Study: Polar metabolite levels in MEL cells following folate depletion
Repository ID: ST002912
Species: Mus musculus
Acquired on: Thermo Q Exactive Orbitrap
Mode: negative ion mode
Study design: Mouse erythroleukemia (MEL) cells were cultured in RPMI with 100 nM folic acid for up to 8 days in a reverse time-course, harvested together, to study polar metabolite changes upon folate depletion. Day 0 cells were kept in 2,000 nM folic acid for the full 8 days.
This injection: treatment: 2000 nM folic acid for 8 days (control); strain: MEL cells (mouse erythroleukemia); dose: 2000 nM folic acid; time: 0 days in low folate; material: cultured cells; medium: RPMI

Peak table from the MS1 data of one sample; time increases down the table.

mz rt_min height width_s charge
504.950 10.75 3.1e4 9 -
78.959 10.79 5.7e5 9 -
407.029 10.79 5.2e5 14 1
435.056 10.79 1.3e5 12 -
406.033 10.79 1.3e5 21 -
190.973 10.79 1.1e5 16 -
426.059 10.79 8.6e4 32 -
469.061 10.79 7.3e4 12 -
125.036 10.79 7.1e4 28 -
159.067 10.79 7.0e4 12 -
519.053 10.79 5.4e4 13 -
294.985 10.79 4.5e4 9 -
185.119 10.79 3.9e4 14 -
357.001 10.83 4.8e5 11 -
425.040 10.83 4.3e5 12 -
361.019 10.83 4.3e5 14 -
288.998 10.83 3.7e5 12 -
125.900 10.83 3.0e5 11 -
216.929 10.83 1.8e5 11 -
307.008 10.83 1.4e5 12 -
401.017 10.83 1.2e5 16 -
221.061 10.83 1.2e5 11 -
232.925 10.83 8.1e4 14 -
246.074 10.83 7.3e4 14 -
180.952 10.83 7.1e4 12 -
154.948 10.83 6.6e4 30 -
316.037 10.86 5.3e5 16 -
176.936 10.86 4.6e5 16 -
332.032 10.86 4.1e5 14 -
350.043 10.86 3.2e5 9 -
174.947 10.86 2.8e5 14 -
348.027 10.86 2.7e5 9 -
403.557 10.86 2.1e5 14 -
345.024 10.86 1.9e5 11 -
118.952 10.86 1.8e5 16 -
377.014 10.86 1.6e5 9 -
386.018 10.86 1.6e5 11 -
230.992 10.86 1.4e5 11 -
325.042 10.86 1.2e5 9 -
379.030 10.86 1.2e5 9 -
382.552 10.86 1.2e5 14 -
98.974 10.86 9.9e4 21 -
254.914 10.86 9.9e4 9 -
171.103 10.86 8.6e4 48 -
136.963 10.86 8.0e4 16 -
261.039 10.86 7.7e4 9 -
135.045 10.86 6.4e4 27 -
503.058 10.86 4.0e4 7 -
386.971 10.90 2.4e5 11 -
316.955 10.90 2.3e5 16 -
154.997 10.90 1.9e5 14 -
227.202 10.90 1.8e5 210 -
323.063 10.90 1.3e5 23 -
238.978 10.90 1.0e5 11 -
481.062 10.90 7.7e4 16 -
350.054 10.90 5.4e4 11 -
220.984 10.90 5.2e4 14 -
545.969 10.94 5.3e5 14 -
188.972 10.94 3.7e5 11 -
132.963 10.94 3.7e5 14 -
387.012 10.94 3.6e5 16 -
133.055 10.94 3.3e5 16 -
133.023 10.94 2.3e5 11 -
661.981 10.94 2.2e5 9 -
254.698 10.94 1.7e5 18 -
72.993 10.94 1.7e5 16 -
119.017 10.94 1.4e5 11 -
423.056 10.94 1.4e5 9 -
133.026 10.94 1.4e5 11 -
159.011 10.94 1.3e5 11 -
136.950 10.94 1.1e5 16 -
431.041 10.94 9.9e4 9 -
506.378 10.94 6.3e4 7 -
505.682 10.94 4.8e4 9 -
505.939 10.96 1.2e5 16 -
506.051 10.96 1.1e5 14 -
525.465 10.98 5.7e5 11 -
641.916 10.98 4.8e5 14 -
158.926 10.98 3.8e5 16 -
770.478 10.98 3.5e5 11 1
549.940 10.98 3.2e5 18 -
321.064 10.98 2.9e5 11 -
392.905 10.98 2.8e5 14 -
573.952 10.98 2.7e5 11 -
281.464 10.98 2.7e5 11 -
565.963 10.98 2.5e5 14 1
312.464 10.98 2.4e5 14 -
133.065 10.98 2.3e5 11 -
264.977 10.98 2.1e5 18 -
587.982 10.98 1.9e5 16 -
708.026 10.98 1.7e5 7 -
293.487 10.98 1.7e5 11 -
543.436 10.98 1.7e5 11 1
408.882 10.98 1.6e5 11 -
235.014 10.98 1.6e5 14 -
252.993 10.98 1.5e5 11 -
311.470 10.98 1.4e5 14 -
98.025 10.98 1.3e5 106 -
133.005 10.98 1.2e5 9 -
584.940 10.98 1.1e5 16 -
199.002 10.98 1.1e5 14 -
282.449 10.98 1.1e5 7 -
766.024 10.98 1.0e5 9 -
408.497 10.98 9.8e4 14 -
442.088 10.98 9.0e4 41 -
164.940 10.98 9.0e4 14 -
576.924 10.98 9.0e4 16 -
506.295 10.98 8.4e4 9 -
579.915 10.98 7.8e4 9 -
158.922 10.98 7.6e4 14 -
505.692 10.98 6.3e4 14 -
125.036 10.98 5.6e4 16 -
506.285 11.00 3.1e4 14 -
528.460 11.02 4.9e5 11 -
271.966 11.02 3.5e5 11 2
603.968 11.02 3.4e5 16 -
781.464 11.02 3.0e5 9 -
583.918 11.02 2.8e5 14 -
161.046 11.02 2.2e5 23 -
463.971 11.02 2.1e5 14 -
314.966 11.02 2.1e5 21 -
576.951 11.02 1.8e5 11 -
235.992 11.02 1.7e5 25 -
789.452 11.02 1.7e5 11 -
796.036 11.02 1.6e5 16 -
778.466 11.02 1.5e5 9 -
279.454 11.02 1.5e5 14 -
126.500 11.02 1.3e5 14 -
563.937 11.02 1.3e5 14 -
290.968 11.02 1.2e5 14 -
282.463 11.02 1.1e5 7 -
291.455 11.02 1.1e5 9 -
445.055 11.02 9.7e4 14 -
506.369 11.02 9.1e4 9 -
513.975 11.02 9.1e4 16 -
284.979 11.02 9.1e4 11 -
74.994 11.02 9.1e4 14 -
561.912 11.02 8.8e4 11 -
137.025 11.02 7.8e4 11 -
166.015 11.02 5.4e4 77 -
509.997 11.04 3.3e4 16 -
565.920 11.05 1.6e5 21 -
546.970 11.05 1.1e5 7 -
274.141 11.05 9.0e4 14 -
301.475 11.05 7.2e4 9 -
550.942 11.05 6.9e4 11 -
448.006 11.05 6.9e4 25 -
535.038 11.09 3.4e5 16 1
203.068 11.09 3.2e5 16 -
158.083 11.09 1.1e5 176 -
465.066 11.09 1.1e5 14 -
113.025 11.09 1.0e5 63 -
265.149 11.09 8.8e4 81 -
171.103 11.09 8.4e4 353 -
401.059 11.09 7.6e4 35 -
129.093 11.09 7.2e4 261 -
383.028 11.09 7.0e4 11 -
792.051 11.09 5.4e4 11 -
157.051 11.09 4.8e4 28 -
395.066 11.09 4.5e4 9 -
168.013 11.09 4.4e4 72 -
501.219 11.09 4.2e4 9 -
383.048 11.13 3.4e5 42 -
307.032 11.13 2.0e5 23 -
546.504 11.13 1.7e5 16 2
497.056 11.13 1.1e5 16 -
347.061 11.13 9.6e4 32 -
137.941 11.13 8.6e4 77 -
114.020 11.13 7.5e4 140 -
127.999 11.13 6.5e4 56 -
112.041 11.13 5.9e4 42 -
213.150 11.13 4.1e4 9 -
125.900 11.17 2.0e5 16 -
217.036 11.17 1.6e5 16 -
439.098 11.17 1.6e5 14 -
390.956 11.17 1.2e5 14 -
554.494 11.17 1.0e5 14 -
323.030 11.17 9.6e4 14 -
182.059 11.17 7.2e4 30 -
336.329 11.17 5.2e4 9 -
163.062 11.17 4.7e4 44 -
308.979 11.21 5.6e5 14 -
349.023 11.21 4.8e5 14 1
272.001 11.21 4.3e5 14 -
587.033 11.21 2.5e5 16 -
211.002 11.21 1.9e5 16 -
135.945 11.21 1.8e5 133 -
172.002 11.21 1.4e5 28 -
304.983 11.21 9.2e4 12 -
602.998 11.21 9.1e4 14 -
134.977 11.21 6.4e4 25 -
422.040 11.21 6.0e4 12 -
134.988 11.21 5.9e4 14 -
136.965 11.21 5.6e4 9 -
384.052 11.21 5.4e4 14 -
317.100 11.21 5.0e4 9 -
143.035 11.21 4.9e4 23 -
519.192 11.21 4.4e4 18 -
419.025 11.21 4.0e4 9 -
127.052 11.21 3.2e4 9 -
505.176 11.21 2.6e4 7 -
415.038 11.25 3.3e5 12 1
425.040 11.25 3.1e5 16 -
390.038 11.25 3.1e5 21 -
388.967 11.25 2.4e5 25 -
309.993 11.25 1.3e5 19 -
406.033 11.25 1.3e5 19 -
152.987 11.25 1.3e5 19 -
381.033 11.25 1.1e5 23 -
389.018 11.25 1.0e5 14 -
348.027 11.25 9.8e4 14 -
244.962 11.25 8.1e4 19 -
157.088 11.25 8.0e4 317 -
328.939 11.25 7.5e4 14 -
456.994 11.25 7.2e4 12 -
533.207 11.25 6.5e4 9 -
160.950 11.25 6.3e4 74 -
346.949 11.25 6.3e4 16 -
387.971 11.25 5.9e4 28 -
187.098 11.25 5.1e4 158 -
233.031 11.25 4.9e4 14 -
152.535 11.25 4.1e4 12 -
310.989 11.28 4.8e5 21 -
309.507 11.28 4.7e5 14 2
135.036 11.28 2.1e5 25 -
228.997 11.28 1.9e5 21 -
239.004 11.28 9.9e4 23 -
424.043 11.28 8.8e4 14 -
157.012 11.28 8.5e4 19 -
247.047 11.28 7.1e4 23 -
135.083 11.28 7.1e4 14 -
152.036 11.28 5.6e4 162 -
130.015 11.28 4.2e4 14 -
536.069 11.28 3.5e4 9 -
263.005 11.28 3.3e4 9 -
233.155 11.28 2.8e4 9 -
362.052 11.32 1.5e5 16 -
101.061 11.32 9.2e4 339 -
323.077 11.32 7.6e4 14 -
211.034 11.32 5.7e4 12 -
207.005 11.32 5.6e4 12 -
190.013 11.32 4.9e4 28 -
173.082 11.32 4.6e4 21 -
218.031 11.32 4.3e4 30 -
393.009 11.36 5.3e5 19 1
303.085 11.36 2.9e5 12 -
467.046 11.36 2.0e5 14 -
135.025 11.36 1.8e5 12 -
175.034 11.36 1.3e5 16 -
262.964 11.36 1.3e5 19 -
347.027 11.36 5.0e4 30 -
145.062 11.36 4.9e4 19 -
131.072 11.36 4.6e4 118 -
205.833 11.36 4.6e4 9 -
72.970 11.36 3.8e4 49 -
287.101 11.36 3.3e4 12 -
349.056 11.40 4.4e5 21 1
166.055 11.40 2.5e5 411 -
125.900 11.40 2.5e5 84 -
359.004 11.40 1.1e5 12 -
580.261 11.40 9.6e4 58 -
380.017 11.40 8.0e4 14 -
112.012 11.40 7.2e4 53 -
259.009 11.40 6.7e4 9 -
400.995 11.40 6.3e4 9 -
481.002 11.40 5.9e4 12 -
378.983 11.40 5.7e4 12 -
235.171 11.40 5.3e4 67 -
135.038 11.40 5.3e4 12 -
142.999 11.40 5.2e4 56 -
188.021 11.40 3.9e4 42 -
140.036 11.40 3.9e4 54 -
273.003 11.40 3.6e4 12 -
135.045 11.40 3.2e4 14 -
519.054 11.42 1.2e5 7 -
362.999 11.44 5.4e5 12 1
347.004 11.44 2.7e5 12 -
199.002 11.44 1.8e5 14 -
357.001 11.44 1.6e5 12 -
377.014 11.44 1.4e5 25 -
328.993 11.44 1.4e5 14 -
435.056 11.44 1.3e5 16 -
428.086 11.44 1.2e5 14 -
445.017 11.44 1.1e5 9 -
160.963 11.44 9.2e4 14 -
447.065 11.44 7.8e4 14 -
102.020 11.44 7.0e4 72 -
340.970 11.44 6.8e4 9 -
360.106 11.44 6.7e4 9 -
337.001 11.44 5.8e4 9 -
281.005 11.44 5.0e4 12 -
304.062 11.44 4.4e4 9 -
216.831 11.44 4.0e4 30 -
373.102 11.48 5.0e5 14 1
331.009 11.48 3.6e5 12 -
361.019 11.48 2.9e5 14 -
96.978 11.48 2.3e5 35 -
535.086 11.48 2.2e5 14 2
232.953 11.48 2.1e5 12 -
116.960 11.48 1.9e5 256 -
132.031 11.48 1.8e5 16 -
186.047 11.48 8.8e4 9 -
288.960 11.48 7.7e4 14 -
366.939 11.48 4.6e4 9 -
221.801 11.48 4.6e4 40 -
370.981 11.48 4.1e4 12 -
402.013 11.52 4.9e5 16 1
136.965 11.52 9.7e4 14 -
206.968 11.52 9.3e4 16 -
226.943 11.52 8.0e4 16 -
94.984 11.52 5.1e4 16 -
326.189 11.52 5.1e4 33 -
356.388 11.52 4.6e4 9 -
185.119 11.52 4.0e4 40 -
177.041 11.52 4.0e4 26 -
164.036 11.52 3.5e4 30 -
194.947 11.52 3.5e4 16 -
229.012 11.52 3.4e4 19 -
233.155 11.52 3.4e4 23 -
170.997 11.56 1.1e5 70 -
241.013 11.56 6.9e4 14 -
189.005 11.56 6.9e4 51 -
271.058 11.56 5.9e4 12 -
386.067 11.56 5.9e4 35 -
206.031 11.56 5.4e4 28 -
487.203 11.56 4.8e4 21 -
441.182 11.56 4.4e4 23 -
332.022 11.56 4.4e4 12 -
173.083 11.56 4.3e4 44 -
151.052 11.56 4.2e4 12 -
322.046 11.56 3.9e4 14 -
201.136 11.56 3.3e4 12 -
192.920 11.56 3.1e4 19 -
213.187 11.56 3.0e4 28 -
277.145 11.56 2.9e4 21 -
289.069 11.59 2.8e5 12 -
349.043 11.59 1.3e5 60 -
261.074 11.59 1.1e5 12 -
175.032 11.59 7.5e4 19 -
157.051 11.59 5.4e4 91 -
136.863 11.59 5.1e4 30 -
130.015 11.59 4.5e4 37 -
278.003 11.59 4.5e4 33 -
243.063 11.59 4.3e4 12 -
146.025 11.59 3.9e4 33 -
99.020 11.59 3.6e4 23 -
341.074 11.59 3.5e4 9 -
250.949 11.59 3.5e4 33 -
288.132 11.59 3.4e4 12 -
212.835 11.63 9.9e4 120 -
214.833 11.63 9.6e4 118 -
116.935 11.63 6.7e4 74 -
96.985 11.63 6.0e4 172 -
174.955 11.63 4.7e4 42 -
225.797 11.63 4.6e4 37 -
188.940 11.63 4.2e4 23 -
269.249 11.63 4.2e4 58 -
175.015 11.63 4.2e4 35 -
239.141 11.63 4.1e4 44 -
305.052 11.63 4.1e4 16 -
235.047 11.63 3.9e4 14 -
173.046 11.63 3.8e4 14 -
158.945 11.63 2.5e4 14 -
118.999 11.67 2.6e5 19 -
132.868 11.67 1.6e5 40 -
175.017 11.67 9.4e4 16 -
223.799 11.67 7.6e4 37 -
294.030 11.67 5.6e4 47 -
501.218 11.67 4.5e4 23 -
643.121 11.67 4.3e4 9 -
203.835 11.67 4.2e4 30 -
295.032 11.67 3.9e4 12 -
127.052 11.67 3.7e4 14 -
182.059 11.67 3.3e4 16 -
293.998 11.67 2.9e4 14 -
509.934 11.67 2.8e4 12 -
135.045 11.67 2.7e4 9 -
503.931 11.69 2.5e4 7 -
243.473 11.71 5.8e5 16 2
487.953 11.71 2.4e5 16 1
431.101 11.71 2.0e5 14 -
252.478 11.71 1.8e5 16 2
339.201 11.71 7.2e4 200 -
258.922 11.71 7.0e4 37 -
173.958 11.71 6.6e4 58 -
149.010 11.71 5.8e4 16 -
521.942 11.71 5.5e4 16 -
380.049 11.71 4.6e4 37 -
321.056 11.71 4.4e4 9 -
208.987 11.71 4.3e4 16 -
336.329 11.71 3.8e4 37 -
257.968 11.71 3.3e4 9 -
281.016 11.71 3.2e4 9 -
194.906 11.71 3.1e4 16 -
191.057 11.71 2.8e4 14 -
515.234 11.73 2.4e4 26 -
386.018 11.75 2.6e5 21 -
226.997 11.75 1.6e5 30 -
134.865 11.75 9.7e4 44 -
254.016 11.75 8.3e4 21 -
